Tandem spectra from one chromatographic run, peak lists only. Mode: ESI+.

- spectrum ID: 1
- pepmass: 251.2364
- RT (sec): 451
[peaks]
234.233 : 0.37
233.227 : 1.00
177.171 : 0.47
176.125 : 0.51
169.126 : 0.37
165.152 : 0.28
157.104 : 0.37
137.140 : 0.31
135.116 : 0.43
121.109 : 0.73
109.101 : 0.34
97.101 : 0.43

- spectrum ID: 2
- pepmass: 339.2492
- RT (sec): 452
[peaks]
339.252 : 1.00
337.102 : 0.31
304.179 : 0.05
287.267 : 0.05
275.260 : 0.05
275.097 : 0.05
193.161 : 0.05
185.154 : 0.05
175.145 : 0.04
169.121 : 0.06
165.127 : 0.05
161.133 : 0.04
158.133 : 0.06
157.097 : 0.05
139.071 : 0.05
109.099 : 0.05
99.078 : 0.07
85.098 : 0.08

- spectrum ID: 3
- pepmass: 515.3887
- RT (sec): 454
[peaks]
515.389 : 0.83
513.342 : 1.00
455.324 : 0.03
415.299 : 0.02
354.250 : 0.02
313.265 : 0.02
275.113 : 0.16
273.188 : 0.02
261.180 : 0.02
257.249 : 0.10
239.239 : 0.03
183.096 : 0.02
173.118 : 0.02
123.118 : 0.03
109.103 : 0.03
95.086 : 0.04

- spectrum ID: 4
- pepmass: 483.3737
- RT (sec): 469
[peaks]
483.375 : 1.00
481.357 : 0.33
463.332 : 0.02
411.315 : 0.02
397.310 : 0.02
375.308 : 0.02
239.234 : 0.01
227.129 : 0.06
190.100 : 0.02
189.111 : 0.04
171.112 : 0.01
155.117 : 0.01
153.131 : 0.01
118.088 : 0.01
111.042 : 0.01
109.101 : 0.03
97.099 : 0.03
96.093 : 0.01

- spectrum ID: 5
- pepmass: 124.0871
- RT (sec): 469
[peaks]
124.086 : 1.00
124.038 : 0.12
123.961 : 0.05
123.118 : 0.09
123.091 : 0.08

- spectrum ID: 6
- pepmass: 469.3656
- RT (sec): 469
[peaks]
469.361 : 1.00
467.380 : 0.40
467.333 : 0.76
449.346 : 0.25
410.347 : 0.22
409.343 : 0.50
319.224 : 0.42
311.250 : 0.22
291.188 : 0.35
213.165 : 0.25
187.149 : 0.29
179.185 : 0.34
177.165 : 0.67
167.077 : 0.25
137.135 : 0.39
133.104 : 0.34
123.083 : 0.29
95.084 : 0.30

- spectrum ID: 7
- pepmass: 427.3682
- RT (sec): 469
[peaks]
427.363 : 1.00
425.379 : 0.55
425.318 : 0.32
411.329 : 0.12
408.378 : 0.12
367.337 : 0.12
324.325 : 0.15
307.184 : 0.13
285.265 : 0.18
245.217 : 0.14
197.113 : 0.14
191.181 : 0.13
175.117 : 0.15
169.093 : 0.18
163.148 : 0.16
143.068 : 0.13
127.078 : 0.22
109.100 : 0.37

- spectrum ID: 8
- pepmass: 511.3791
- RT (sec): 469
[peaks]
509.349 : 0.32
475.380 : 0.20
452.365 : 0.28
451.355 : 0.44
391.333 : 0.28
319.221 : 0.24
265.251 : 0.20
249.188 : 0.34
248.172 : 0.33
247.167 : 0.37
223.168 : 0.17
205.192 : 0.28
203.174 : 0.35
201.161 : 0.21
197.083 : 0.18
187.146 : 1.00
175.147 : 0.36
119.086 : 0.41

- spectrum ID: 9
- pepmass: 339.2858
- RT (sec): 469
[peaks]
339.285 : 0.60
337.162 : 0.14
337.104 : 1.00
321.310 : 0.11
267.271 : 0.11
257.219 : 0.13
251.201 : 0.11
247.240 : 0.13
226.221 : 0.12
219.137 : 0.11
219.101 : 0.12
209.191 : 0.13
187.114 : 0.14
183.136 : 0.12
183.102 : 0.12
155.141 : 0.15
107.087 : 0.16
93.070 : 0.15

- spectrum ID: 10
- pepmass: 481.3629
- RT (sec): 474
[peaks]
481.367 : 1.00
479.341 : 0.27
465.367 : 0.05
461.370 : 0.06
398.324 : 0.08
397.331 : 0.04
391.354 : 0.05
295.163 : 0.05
265.134 : 0.05
259.172 : 0.04
243.129 : 0.07
210.125 : 0.07
203.124 : 0.05
175.123 : 0.06
160.974 : 0.05
155.107 : 0.06
135.077 : 0.04
111.080 : 0.05

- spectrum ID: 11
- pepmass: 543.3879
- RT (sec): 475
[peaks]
543.395 : 1.00
541.372 : 0.68
483.345 : 0.17
469.354 : 0.19
357.287 : 0.13
335.254 : 0.21
293.171 : 0.16
259.084 : 0.16
245.147 : 0.13
243.139 : 0.26
235.206 : 0.14
223.135 : 0.15
203.185 : 0.13
203.121 : 0.13
186.119 : 0.13
175.149 : 0.21
172.120 : 0.13
87.042 : 0.16

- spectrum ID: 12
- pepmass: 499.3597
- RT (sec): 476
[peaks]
497.348 : 1.00
440.321 : 0.04
439.318 : 0.07
425.286 : 0.05
423.280 : 0.09
382.278 : 0.12
381.275 : 0.36
367.131 : 0.05
342.297 : 0.07
339.286 : 0.07
270.239 : 0.06
217.135 : 0.06
209.006 : 0.04
189.124 : 0.04
119.084 : 0.05
105.072 : 0.06
99.045 : 0.05
93.066 : 0.05

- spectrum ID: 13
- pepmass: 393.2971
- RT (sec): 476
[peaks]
393.294 : 1.00
391.315 : 0.11
355.299 : 0.12
297.248 : 0.08
291.282 : 0.08
239.238 : 0.09
235.214 : 0.07
225.151 : 0.10
185.154 : 0.07
177.166 : 0.12
153.056 : 0.07
149.129 : 0.11
136.079 : 0.12
135.117 : 0.10
135.080 : 0.12
107.088 : 0.09
93.068 : 0.09
83.047 : 0.12

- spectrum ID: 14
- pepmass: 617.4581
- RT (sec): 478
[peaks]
617.459 : 1.00
615.426 : 0.05
614.501 : 0.01
587.420 : 0.03
427.351 : 0.01
426.353 : 0.01
425.346 : 0.01
319.188 : 0.03
318.181 : 0.01
317.173 : 0.05
291.216 : 0.01
243.177 : 0.01
204.138 : 0.01
187.146 : 0.01
177.085 : 0.01
159.114 : 0.02
133.104 : 0.01
97.064 : 0.01

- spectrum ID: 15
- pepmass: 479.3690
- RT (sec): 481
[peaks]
479.367 : 1.00
477.391 : 0.13
477.350 : 0.16
464.397 : 0.22
464.351 : 0.11
463.398 : 0.45
441.368 : 0.21
383.340 : 0.11
353.194 : 0.11
338.337 : 0.12
337.281 : 0.10
224.136 : 0.10
223.131 : 0.93
204.111 : 0.10
193.092 : 0.10
149.121 : 0.10
101.057 : 0.10
95.085 : 0.14

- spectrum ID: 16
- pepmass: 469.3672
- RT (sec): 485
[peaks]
469.370 : 1.00
467.357 : 0.27
453.349 : 0.22
451.361 : 0.29
247.173 : 0.26
231.209 : 0.29
221.191 : 0.19
207.171 : 0.30
204.182 : 0.18
203.180 : 0.28
193.121 : 0.27
189.159 : 0.27
177.157 : 0.20
175.151 : 0.27
149.101 : 0.22
139.112 : 0.28
119.079 : 0.18
85.031 : 0.22

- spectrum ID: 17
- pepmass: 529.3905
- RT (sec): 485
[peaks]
529.393 : 1.00
527.403 : 0.59
526.400 : 0.16
491.326 : 0.11
486.344 : 0.13
467.384 : 0.11
436.425 : 0.12
409.350 : 0.14
378.250 : 0.14
245.081 : 0.12
219.171 : 0.13
210.119 : 0.13
189.164 : 0.32
181.087 : 0.16
173.116 : 0.11
165.166 : 0.12
141.057 : 0.12
95.089 : 0.12

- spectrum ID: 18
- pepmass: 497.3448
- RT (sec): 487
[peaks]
497.343 : 1.00
495.367 : 0.04
459.326 : 0.02
331.221 : 0.02
321.288 : 0.02
267.254 : 0.02
266.251 : 0.02
243.168 : 0.02
237.218 : 0.02
227.134 : 0.02
213.109 : 0.02
209.117 : 0.03
193.125 : 0.02
177.112 : 0.02
166.051 : 0.02
125.128 : 0.02
111.117 : 0.02
92.052 : 0.02

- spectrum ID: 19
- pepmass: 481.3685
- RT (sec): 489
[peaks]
481.367 : 1.00
479.343 : 0.14
466.382 : 0.06
465.362 : 0.22
463.367 : 0.06
405.357 : 0.11
353.270 : 0.05
301.170 : 0.05
293.138 : 0.05
221.140 : 0.07
211.129 : 0.05
199.097 : 0.05
177.165 : 0.06
163.114 : 0.05
121.102 : 0.06
119.090 : 0.05
101.061 : 0.06
93.072 : 0.08

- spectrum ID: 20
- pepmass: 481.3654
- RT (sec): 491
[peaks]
481.359 : 1.00
479.438 : 0.06
479.373 : 0.10
479.343 : 0.09
479.321 : 0.11
478.361 : 0.06
466.381 : 0.06
465.357 : 0.08
327.248 : 0.06
209.096 : 0.06
195.108 : 0.07
187.146 : 0.06
163.112 : 0.05
121.063 : 0.07
111.034 : 0.05
109.089 : 0.07
107.080 : 0.05
104.105 : 0.06

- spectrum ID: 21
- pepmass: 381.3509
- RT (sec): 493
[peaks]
381.346 : 1.00
379.321 : 0.07
256.259 : 0.07
239.231 : 0.07
227.184 : 0.08
203.193 : 0.07
187.144 : 0.07
185.132 : 0.09
173.126 : 0.14
172.129 : 0.07
159.114 : 0.15
147.107 : 0.07
133.122 : 0.13
133.095 : 0.16
127.062 : 0.06
123.112 : 0.08
95.085 : 0.14
94.085 : 0.07

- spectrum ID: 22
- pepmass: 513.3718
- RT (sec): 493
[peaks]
513.378 : 1.00
511.437 : 0.04
511.372 : 0.07
510.433 : 0.03
494.460 : 0.04
371.323 : 0.03
360.300 : 0.03
267.256 : 0.03
258.250 : 0.05
257.259 : 0.06
240.236 : 0.04
230.223 : 0.03
229.218 : 0.06
205.115 : 0.03
181.084 : 0.03
179.182 : 0.03
121.097 : 0.03
109.100 : 0.03

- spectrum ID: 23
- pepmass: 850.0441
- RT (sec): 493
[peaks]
850.051 : 0.43
847.582 : 0.11
809.036 : 0.16
808.985 : 0.23
808.003 : 1.00
676.979 : 0.11
675.970 : 0.13
583.973 : 0.07
563.951 : 0.08
463.364 : 0.08
451.344 : 0.09
421.261 : 0.08
411.950 : 0.08
411.366 : 0.08
301.965 : 0.08
267.151 : 0.08
175.116 : 0.08
115.107 : 0.08

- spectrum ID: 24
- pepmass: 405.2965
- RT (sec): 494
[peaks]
405.302 : 1.00
403.311 : 0.14
388.336 : 0.08
385.327 : 0.08
311.287 : 0.06
307.155 : 0.10
295.193 : 0.08
291.273 : 0.11
271.227 : 0.02
231.137 : 0.10
215.043 : 0.04
203.182 : 0.08
185.130 : 0.04
177.126 : 0.05
177.091 : 0.12
161.090 : 0.11
149.056 : 0.11

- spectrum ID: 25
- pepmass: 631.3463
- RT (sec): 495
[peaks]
631.350 : 1.00
629.461 : 0.47
629.418 : 0.31
601.429 : 0.31
551.450 : 0.16
376.119 : 0.16
371.094 : 0.30
317.161 : 0.19
299.071 : 0.16
285.010 : 0.18
267.173 : 0.15
239.136 : 0.22
223.063 : 0.19
215.188 : 0.17
201.004 : 0.17
143.106 : 0.15
135.114 : 0.21
129.018 : 0.20

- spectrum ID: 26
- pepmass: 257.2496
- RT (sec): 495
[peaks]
257.250 : 1.00
247.229 : 0.22
240.227 : 0.04
231.215 : 0.02
230.225 : 0.13
229.217 : 0.79
216.096 : 0.05
183.139 : 0.03
148.090 : 0.05
145.124 : 0.04
139.076 : 0.05
135.121 : 0.06
123.120 : 0.06
104.073 : 0.04
103.078 : 0.06
89.062 : 0.05

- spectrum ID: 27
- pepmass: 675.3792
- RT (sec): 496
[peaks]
675.375 : 1.00
673.475 : 0.17
635.460 : 0.03
595.417 : 0.04
555.427 : 0.13
391.219 : 0.04
329.191 : 0.06
265.143 : 0.06
251.119 : 0.05
247.207 : 0.04
237.111 : 0.04
230.148 : 0.03
189.134 : 0.03
178.121 : 0.04
117.092 : 0.04
117.075 : 0.04
115.047 : 0.03
109.104 : 0.05

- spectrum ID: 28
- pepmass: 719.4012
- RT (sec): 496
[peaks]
719.395 : 1.00
717.588 : 0.02
717.502 : 0.07
716.468 : 0.03
639.465 : 0.04
615.514 : 0.02
600.551 : 0.03
600.448 : 0.05
599.446 : 0.08
365.217 : 0.03
321.087 : 0.03
291.187 : 0.02
256.229 : 0.02
255.220 : 0.03
233.171 : 0.02
228.138 : 0.02
189.074 : 0.02
97.070 : 0.02

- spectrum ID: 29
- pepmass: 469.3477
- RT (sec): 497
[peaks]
469.350 : 1.00
467.372 : 0.20
450.358 : 0.10
409.368 : 0.08
359.221 : 0.11
286.122 : 0.09
270.237 : 0.12
213.116 : 0.11
195.102 : 0.11
187.147 : 0.09
179.181 : 0.08
173.116 : 0.10
161.142 : 0.09
154.052 : 0.08
153.088 : 0.11
137.129 : 0.14
133.099 : 0.10
125.096 : 0.09

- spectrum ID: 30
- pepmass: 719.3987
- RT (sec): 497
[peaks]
719.399 : 1.00
717.494 : 0.07
716.578 : 0.03
666.408 : 0.03
639.449 : 0.04
600.442 : 0.04
599.450 : 0.12
589.418 : 0.03
559.385 : 0.03
395.233 : 0.03
309.132 : 0.03
283.280 : 0.03
275.197 : 0.03
242.289 : 0.02
191.126 : 0.03
175.124 : 0.04
145.126 : 0.03
111.080 : 0.03

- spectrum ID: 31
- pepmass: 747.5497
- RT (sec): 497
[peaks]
745.525 : 1.00
744.537 : 0.33
731.539 : 0.22
727.521 : 0.24
564.469 : 0.23
475.267 : 0.20
433.252 : 0.21
430.247 : 0.21
417.018 : 0.21
405.253 : 0.21
316.156 : 0.20
287.154 : 0.45
253.152 : 0.27
239.120 : 0.20
230.241 : 0.23
221.151 : 0.22
139.118 : 0.31
91.052 : 0.21

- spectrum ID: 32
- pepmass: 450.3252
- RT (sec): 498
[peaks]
450.323 : 1.00
448.316 : 0.65
433.410 : 0.55
433.379 : 0.49
399.256 : 0.62
324.270 : 0.77
315.313 : 0.50
299.343 : 0.64
299.293 : 0.59
292.231 : 0.57
249.168 : 0.63
203.108 : 0.51
195.098 : 0.52
191.142 : 0.57
184.186 : 0.68
175.156 : 0.54
167.102 : 0.84
165.126 : 0.49

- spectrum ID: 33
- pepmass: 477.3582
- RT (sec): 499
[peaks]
477.355 : 1.00
461.401 : 0.09
461.245 : 0.07
424.385 : 0.07
363.130 : 0.06
310.180 : 0.06
286.289 : 0.07
209.119 : 0.07
195.163 : 0.08
193.113 : 0.06
185.122 : 0.09
177.090 : 0.07
157.096 : 0.08
149.093 : 0.09
139.076 : 0.08
107.082 : 0.06
101.063 : 0.06
85.107 : 0.08

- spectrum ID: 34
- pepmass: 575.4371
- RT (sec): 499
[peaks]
573.452 : 0.62
573.407 : 1.00
573.369 : 0.74
557.476 : 0.45
557.443 : 0.52
520.474 : 0.34
313.289 : 0.81
313.254 : 0.35
285.241 : 0.88
275.198 : 0.36
273.210 : 0.51
273.154 : 0.51
249.143 : 0.35
246.188 : 0.38
246.152 : 0.54
245.162 : 0.49
245.144 : 0.36
205.154 : 0.36

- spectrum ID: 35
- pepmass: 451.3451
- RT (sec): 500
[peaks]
451.340 : 1.00
449.385 : 0.10
449.339 : 0.16
448.416 : 0.08
389.348 : 0.08
387.245 : 0.08
333.273 : 0.07
228.174 : 0.07
195.137 : 0.10
193.167 : 0.09
189.161 : 0.08
176.145 : 0.07
169.095 : 0.09
165.054 : 0.13
163.116 : 0.09
133.088 : 0.09
109.055 : 0.09
107.087 : 0.09

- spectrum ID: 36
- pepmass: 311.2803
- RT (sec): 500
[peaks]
309.142 : 0.62
223.190 : 0.54
199.047 : 0.51
190.129 : 0.66
186.183 : 0.63
183.137 : 0.85
183.062 : 0.85
181.119 : 0.55
172.114 : 0.87
167.147 : 0.80
135.121 : 0.79
115.077 : 0.51
102.101 : 0.82
97.102 : 0.59
96.097 : 0.92
96.086 : 0.61
88.077 : 0.76
85.108 : 1.00

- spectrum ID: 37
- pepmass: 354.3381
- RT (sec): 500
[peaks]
354.333 : 0.43
338.375 : 0.23
331.307 : 0.30
327.294 : 0.50
317.209 : 0.23
312.319 : 1.00
209.227 : 0.28
199.067 : 0.24
195.172 : 0.26
187.142 : 0.24
179.103 : 0.24
164.115 : 0.34
143.093 : 0.38
137.127 : 0.31
131.082 : 0.24
125.128 : 0.22
95.088 : 0.22
88.072 : 0.31

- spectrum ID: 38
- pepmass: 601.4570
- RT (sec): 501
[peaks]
601.461 : 1.00
599.440 : 0.12
585.444 : 0.05
584.449 : 0.13
583.437 : 0.32
582.461 : 0.05
347.222 : 0.09
311.258 : 0.29
297.238 : 0.10
287.205 : 0.22
274.189 : 0.13
273.188 : 0.79
271.163 : 0.04
259.170 : 0.07
193.115 : 0.04
187.111 : 0.06
177.129 : 0.05
124.090 : 0.05

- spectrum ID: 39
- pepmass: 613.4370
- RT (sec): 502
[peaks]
613.444 : 0.25
611.433 : 0.14
598.579 : 0.11
597.522 : 0.44
596.521 : 1.00
595.436 : 0.35
578.529 : 0.15
515.353 : 0.52
473.339 : 0.25
359.223 : 0.17
340.282 : 0.24
299.201 : 0.18
285.185 : 0.12
280.262 : 0.36
271.177 : 0.21
177.090 : 0.12
95.087 : 0.11
92.061 : 0.11

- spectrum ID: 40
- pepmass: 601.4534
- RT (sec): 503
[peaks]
599.420 : 0.10
584.441 : 0.27
583.433 : 0.32
470.397 : 0.05
347.220 : 0.11
339.281 : 0.06
312.260 : 0.16
311.255 : 0.30
291.191 : 0.09
288.211 : 0.05
275.183 : 0.13
274.191 : 0.20
273.187 : 1.00
263.174 : 0.05
245.193 : 0.12
222.164 : 0.05
185.122 : 0.05
133.098 : 0.05

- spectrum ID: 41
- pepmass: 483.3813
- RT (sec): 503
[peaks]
483.374 : 1.00
481.368 : 0.29
480.370 : 0.10
466.369 : 0.08
465.349 : 0.07
464.279 : 0.07
239.150 : 0.06
222.139 : 0.07
212.163 : 0.09
212.135 : 0.08
211.128 : 0.31
207.184 : 0.07
207.127 : 0.14
193.126 : 0.11
179.183 : 0.07
175.108 : 0.07
165.121 : 0.06
99.042 : 0.07

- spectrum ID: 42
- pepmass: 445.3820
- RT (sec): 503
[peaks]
443.385 : 0.57
443.332 : 0.32
428.371 : 0.25
427.372 : 0.36
407.375 : 0.21
295.298 : 0.21
281.250 : 0.64
177.166 : 0.28
175.087 : 0.20
168.144 : 0.21
149.131 : 0.21
149.061 : 1.00
135.120 : 0.26
133.091 : 0.19
129.062 : 0.20
121.103 : 0.26
109.098 : 0.20
97.065 : 0.67

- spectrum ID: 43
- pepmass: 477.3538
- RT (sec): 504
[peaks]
477.354 : 1.00
475.395 : 0.01
459.295 : 0.01
433.361 : 0.01
217.161 : 0.01
209.118 : 0.01
205.165 : 0.01
200.192 : 0.01
183.168 : 0.01
183.121 : 0.01
177.086 : 0.01
161.092 : 0.01
137.094 : 0.01
131.082 : 0.01
129.047 : 0.01
123.114 : 0.01
104.070 : 0.01
99.077 : 0.01

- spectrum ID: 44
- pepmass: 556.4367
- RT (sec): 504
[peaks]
556.439 : 1.00
554.448 : 0.11
541.470 : 0.08
538.475 : 0.18
455.290 : 0.08
444.323 : 0.09
329.178 : 0.08
314.270 : 0.11
309.223 : 0.11
308.223 : 0.11
283.260 : 0.14
255.184 : 0.10
250.243 : 0.09
231.174 : 0.10
210.166 : 0.09
194.116 : 0.10
136.080 : 0.10
85.101 : 0.09

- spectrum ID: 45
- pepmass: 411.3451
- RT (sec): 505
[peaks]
411.343 : 1.00
409.336 : 0.08
301.138 : 0.11
273.215 : 0.04
259.247 : 0.06
258.241 : 0.10
253.189 : 0.09
241.231 : 0.08
240.228 : 0.11
230.215 : 0.05
223.208 : 0.05
213.169 : 0.05
213.127 : 0.04
212.200 : 0.15
157.097 : 0.05
145.100 : 0.05
127.075 : 0.05
97.064 : 0.04

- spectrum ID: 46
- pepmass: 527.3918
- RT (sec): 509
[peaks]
527.389 : 1.00
525.358 : 0.07
524.387 : 0.09
510.501 : 0.07
509.470 : 0.27
508.470 : 0.26
490.457 : 0.18
454.371 : 0.09
427.301 : 0.25
386.291 : 0.12
280.260 : 0.19
270.250 : 0.15
241.180 : 0.07
181.120 : 0.07
163.074 : 0.07
125.131 : 0.07
123.084 : 0.07
109.098 : 0.13

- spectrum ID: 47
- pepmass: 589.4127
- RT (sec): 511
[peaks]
587.442 : 0.26
587.409 : 0.18
572.453 : 0.32
571.433 : 0.80
569.444 : 0.14
347.224 : 0.29
335.181 : 0.24
333.213 : 0.17
333.168 : 0.65
313.273 : 0.32
299.257 : 0.23
291.203 : 0.14
287.207 : 0.21
277.180 : 0.22
274.189 : 0.19
273.188 : 1.00
259.211 : 0.19
259.172 : 0.74

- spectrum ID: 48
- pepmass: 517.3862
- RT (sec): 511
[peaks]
517.383 : 1.00
515.367 : 0.48
515.306 : 0.10
514.415 : 0.40
441.345 : 0.09
345.168 : 0.09
261.146 : 0.36
247.164 : 0.10
235.132 : 0.17
233.116 : 0.40
232.107 : 0.16
200.130 : 0.10
189.089 : 0.11
176.149 : 0.09
171.139 : 0.11
133.105 : 0.11
119.047 : 0.10
99.042 : 0.10

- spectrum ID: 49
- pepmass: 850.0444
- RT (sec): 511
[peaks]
850.047 : 0.52
847.591 : 0.09
847.540 : 0.09
846.602 : 0.06
809.009 : 0.38
808.000 : 1.00
694.014 : 0.05
675.974 : 0.17
535.403 : 0.05
523.958 : 0.05
338.328 : 0.05
311.184 : 0.06
277.200 : 0.05
259.217 : 0.05
247.943 : 0.05
236.984 : 0.05
221.080 : 0.05
220.126 : 0.06

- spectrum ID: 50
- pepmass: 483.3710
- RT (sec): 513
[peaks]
483.375 : 1.00
481.376 : 0.14
384.274 : 0.34
383.267 : 0.21
342.322 : 0.12
337.269 : 0.13
265.260 : 0.12
205.191 : 0.12
199.149 : 0.11
198.090 : 0.16
190.052 : 0.12
187.130 : 0.13
183.104 : 0.24
165.125 : 0.17
157.089 : 0.13
153.127 : 0.15
151.074 : 0.15
135.077 : 0.19

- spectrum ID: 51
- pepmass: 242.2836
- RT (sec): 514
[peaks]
242.284 : 1.00
95.086 : 0.15

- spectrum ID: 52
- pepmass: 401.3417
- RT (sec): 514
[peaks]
401.337 : 1.00
399.353 : 0.09
399.305 : 0.19
399.245 : 0.06
383.408 : 0.06
382.405 : 0.15
312.298 : 0.06
311.289 : 0.06
307.212 : 0.06
304.203 : 0.07
287.232 : 0.07
275.272 : 0.15
273.245 : 0.07
177.163 : 0.09
175.096 : 0.07
163.076 : 0.08
135.123 : 0.09
95.089 : 0.08

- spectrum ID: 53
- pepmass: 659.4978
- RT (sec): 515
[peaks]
657.497 : 0.99
657.458 : 1.00
656.479 : 0.51
407.370 : 0.33
405.215 : 0.61
403.235 : 0.50
401.217 : 0.37
322.242 : 0.33
319.185 : 0.42
311.249 : 0.32
261.165 : 0.40
245.015 : 0.34
237.141 : 0.39
235.169 : 0.33
223.136 : 0.33
119.085 : 0.39
95.089 : 0.33
93.068 : 0.33

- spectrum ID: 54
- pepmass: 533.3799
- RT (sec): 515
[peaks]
533.379 : 1.00
531.384 : 0.07
531.269 : 0.03
421.369 : 0.02
296.255 : 0.05
279.186 : 0.03
279.149 : 0.03
263.161 : 0.03
254.252 : 0.03
249.109 : 0.03
231.099 : 0.03
204.169 : 0.03
198.155 : 0.03
191.172 : 0.02
175.106 : 0.05
155.110 : 0.03
142.118 : 0.02
111.117 : 0.02

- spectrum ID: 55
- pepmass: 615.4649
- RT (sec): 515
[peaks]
613.459 : 0.17
613.425 : 0.12
598.451 : 0.34
597.454 : 0.57
427.357 : 0.12
361.241 : 0.14
333.168 : 0.19
325.277 : 0.23
312.258 : 0.13
311.257 : 0.49
289.200 : 0.13
288.208 : 0.28
287.205 : 1.00
273.187 : 0.29
269.191 : 0.13
259.207 : 0.12
259.176 : 0.12
177.113 : 0.18

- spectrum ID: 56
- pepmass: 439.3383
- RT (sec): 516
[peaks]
437.355 : 1.00
423.355 : 0.52
421.332 : 0.63
355.353 : 0.41
311.134 : 0.39
261.221 : 0.44
251.135 : 0.49
233.081 : 0.47
191.176 : 0.53
189.160 : 0.51
187.141 : 0.52
180.107 : 0.47
175.111 : 0.49
170.155 : 0.41
156.140 : 0.37
153.094 : 0.82
151.147 : 0.49
85.104 : 0.47

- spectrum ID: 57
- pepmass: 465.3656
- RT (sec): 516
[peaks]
465.365 : 1.00
463.364 : 0.10
450.435 : 0.12
448.401 : 0.16
447.402 : 0.27
445.372 : 0.10
405.338 : 0.11
203.114 : 0.11
200.237 : 0.10
195.124 : 0.11
192.114 : 0.13
179.102 : 0.12
177.092 : 0.17
137.096 : 0.14
109.098 : 0.12
100.123 : 0.14
99.043 : 0.13
91.053 : 0.15

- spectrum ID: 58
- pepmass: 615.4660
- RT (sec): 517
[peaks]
613.460 : 0.28
613.409 : 0.20
598.459 : 0.31
597.456 : 1.00
411.371 : 0.11
361.243 : 0.40
347.227 : 0.12
325.272 : 0.22
311.258 : 0.24
302.219 : 0.08
299.199 : 0.15
288.207 : 0.18
287.202 : 0.77
273.183 : 0.64
259.172 : 0.26
177.105 : 0.11
159.099 : 0.17
111.115 : 0.09

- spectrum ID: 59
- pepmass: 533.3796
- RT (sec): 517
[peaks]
533.380 : 1.00
531.409 : 0.03
531.367 : 0.11
514.274 : 0.02
475.245 : 0.02
433.344 : 0.02
326.082 : 0.02
314.274 : 0.05
282.278 : 0.02
273.177 : 0.02
255.233 : 0.03
251.125 : 0.02
245.222 : 0.02
238.226 : 0.02
228.196 : 0.02
209.133 : 0.02
164.073 : 0.02
163.110 : 0.02

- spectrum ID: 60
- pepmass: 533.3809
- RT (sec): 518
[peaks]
533.382 : 1.00
531.377 : 0.04
530.386 : 0.02
517.399 : 0.01
512.401 : 0.03
314.290 : 0.02
313.270 : 0.02
298.285 : 0.02
297.253 : 0.01
296.256 : 0.02
280.269 : 0.03
274.175 : 0.02
255.232 : 0.02
254.252 : 0.02
179.108 : 0.02
149.033 : 0.01
128.066 : 0.01
105.073 : 0.02

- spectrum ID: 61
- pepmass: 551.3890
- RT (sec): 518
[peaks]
551.391 : 1.00
549.458 : 0.03
549.411 : 0.03
535.497 : 0.04
534.492 : 0.11
314.268 : 0.10
298.271 : 0.07
281.268 : 0.05
280.263 : 0.34
263.241 : 0.04
262.250 : 0.03
239.127 : 0.09
238.248 : 0.03
207.103 : 0.03
181.126 : 0.03
172.105 : 0.04
161.095 : 0.03
95.084 : 0.03

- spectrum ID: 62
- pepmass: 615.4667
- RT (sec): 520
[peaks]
615.474 : 0.70
613.484 : 0.32
613.458 : 0.40
613.410 : 0.16
598.468 : 0.47
597.451 : 0.31
427.364 : 0.25
412.364 : 0.14
411.366 : 0.33
361.200 : 0.16
359.192 : 0.14
347.225 : 0.14
333.165 : 0.24
325.270 : 0.13
274.192 : 0.29
273.188 : 1.00
271.172 : 0.18
175.151 : 0.15

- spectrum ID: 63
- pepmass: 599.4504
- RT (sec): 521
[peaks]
599.449 : 1.00
597.433 : 0.13
596.450 : 0.08
581.553 : 0.08
581.523 : 0.08
580.506 : 0.18
411.394 : 0.10
409.350 : 0.08
347.227 : 0.12
345.201 : 0.15
343.207 : 0.09
341.308 : 0.10
313.275 : 0.16
287.214 : 0.08
273.188 : 0.16
205.157 : 0.09
129.021 : 0.12
98.060 : 0.09

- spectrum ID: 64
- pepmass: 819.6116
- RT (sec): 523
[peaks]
819.616 : 1.00
817.549 : 0.15
816.546 : 0.05
548.372 : 0.04
503.376 : 0.04
377.201 : 0.03
355.087 : 0.04
350.205 : 0.04
332.184 : 0.04
319.186 : 0.03
281.177 : 0.04
263.166 : 0.05
247.165 : 0.05
195.135 : 0.05
192.035 : 0.04
169.079 : 0.04
101.061 : 0.04
99.046 : 0.04

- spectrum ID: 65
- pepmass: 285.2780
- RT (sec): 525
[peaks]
285.276 : 1.00
275.255 : 0.12
267.208 : 0.07
258.244 : 0.02
257.248 : 0.66
256.231 : 0.04
243.252 : 0.07
227.175 : 0.08
219.201 : 0.02
177.152 : 0.09
131.065 : 0.06
123.115 : 0.10
107.082 : 0.07
95.084 : 0.08
94.993 : 0.04

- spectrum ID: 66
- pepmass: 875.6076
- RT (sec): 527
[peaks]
875.603 : 1.00
873.651 : 0.03
873.589 : 0.07
872.620 : 0.04
858.622 : 0.03
447.194 : 0.02
419.221 : 0.02
380.148 : 0.02
321.209 : 0.02
317.216 : 0.02
299.194 : 0.02
267.175 : 0.02
250.116 : 0.02
218.162 : 0.02
215.174 : 0.03
148.123 : 0.03
119.054 : 0.02
117.092 : 0.02

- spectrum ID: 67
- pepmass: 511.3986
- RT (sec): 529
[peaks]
511.404 : 1.00
509.438 : 0.13
509.396 : 0.15
494.470 : 0.11
464.434 : 0.07
418.383 : 0.07
353.273 : 0.07
283.175 : 0.07
275.135 : 0.06
210.132 : 0.07
207.105 : 0.12
193.123 : 0.11
183.134 : 0.08
181.123 : 0.07
123.126 : 0.08
117.094 : 0.08
107.089 : 0.06
93.072 : 0.08

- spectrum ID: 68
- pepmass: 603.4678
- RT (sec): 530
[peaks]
603.473 : 1.00
601.541 : 0.31
601.482 : 0.69
601.422 : 0.57
600.530 : 0.50
600.480 : 0.40
585.480 : 0.69
402.352 : 0.44
334.243 : 0.32
313.271 : 0.38
284.200 : 0.29
274.211 : 0.36
273.194 : 0.98
271.238 : 0.40
237.119 : 0.30
173.165 : 0.36
161.132 : 0.31
133.082 : 0.38

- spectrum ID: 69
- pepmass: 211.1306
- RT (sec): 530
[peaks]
194.127 : 0.19
193.156 : 0.25
193.125 : 1.00
180.105 : 0.19
176.120 : 0.26
175.115 : 0.71
165.125 : 0.18
157.104 : 0.18
153.091 : 0.28
150.102 : 0.17
149.064 : 0.27
138.133 : 0.19
129.066 : 0.24
119.090 : 0.17
113.058 : 0.30
101.057 : 0.41
100.048 : 0.14
99.044 : 0.98

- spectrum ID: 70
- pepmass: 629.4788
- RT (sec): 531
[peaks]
626.445 : 0.08
612.462 : 0.20
611.569 : 0.07
611.523 : 0.13
611.451 : 0.34
411.359 : 0.07
370.253 : 0.07
347.238 : 0.07
340.288 : 0.07
339.288 : 0.11
311.252 : 0.10
302.215 : 0.07
301.209 : 0.17
287.214 : 0.08
274.194 : 0.11
273.185 : 1.00
245.184 : 0.12
189.150 : 0.09

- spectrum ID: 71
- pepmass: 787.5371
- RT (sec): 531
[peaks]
785.641 : 0.57
785.607 : 1.00
785.559 : 0.85
770.566 : 0.39
658.471 : 0.40
629.429 : 0.36
507.343 : 0.36
505.304 : 0.32
359.258 : 0.33
343.196 : 0.45
303.198 : 0.33
281.247 : 0.35
227.202 : 0.42
227.165 : 0.45
215.190 : 0.44
175.156 : 0.32
159.085 : 0.49
131.066 : 0.39

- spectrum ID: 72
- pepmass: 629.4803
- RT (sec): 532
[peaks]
629.478 : 0.27
627.468 : 0.06
612.472 : 0.20
611.471 : 0.43
348.229 : 0.04
347.220 : 0.16
340.286 : 0.06
339.289 : 0.21
311.252 : 0.07
302.225 : 0.08
301.218 : 0.47
274.191 : 0.11
273.187 : 1.00
262.131 : 0.05
245.186 : 0.07
237.176 : 0.06
227.199 : 0.05
189.168 : 0.05

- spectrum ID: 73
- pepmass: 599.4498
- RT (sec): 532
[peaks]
599.442 : 0.78
500.358 : 0.15
499.359 : 1.00
458.357 : 0.12
457.349 : 0.39
413.367 : 0.11
349.272 : 0.10
334.270 : 0.12
317.171 : 0.12
281.244 : 0.17
233.175 : 0.11
218.191 : 0.09
175.134 : 0.17
173.152 : 0.59
145.128 : 0.09
121.100 : 0.14
117.090 : 0.18
115.111 : 0.41

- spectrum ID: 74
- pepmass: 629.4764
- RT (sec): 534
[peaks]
627.485 : 0.09
612.464 : 0.28
611.470 : 0.48
375.254 : 0.17
347.230 : 0.10
339.286 : 0.11
312.259 : 0.11
311.255 : 0.37
303.213 : 0.04
302.221 : 0.21
301.218 : 1.00
274.190 : 0.08
273.220 : 0.06
273.187 : 0.30
213.163 : 0.04
191.113 : 0.04
111.117 : 0.05
111.081 : 0.07

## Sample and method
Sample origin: Homo sapiens
Acquired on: maXis
Preparation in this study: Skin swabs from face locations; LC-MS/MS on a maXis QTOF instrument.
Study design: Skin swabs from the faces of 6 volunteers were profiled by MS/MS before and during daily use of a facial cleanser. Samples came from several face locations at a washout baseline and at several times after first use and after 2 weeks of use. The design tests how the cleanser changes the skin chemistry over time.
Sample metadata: material: facial skin swab; time: day 1, 8 hours after first use; treatment: Colgate facial cleanser
Project: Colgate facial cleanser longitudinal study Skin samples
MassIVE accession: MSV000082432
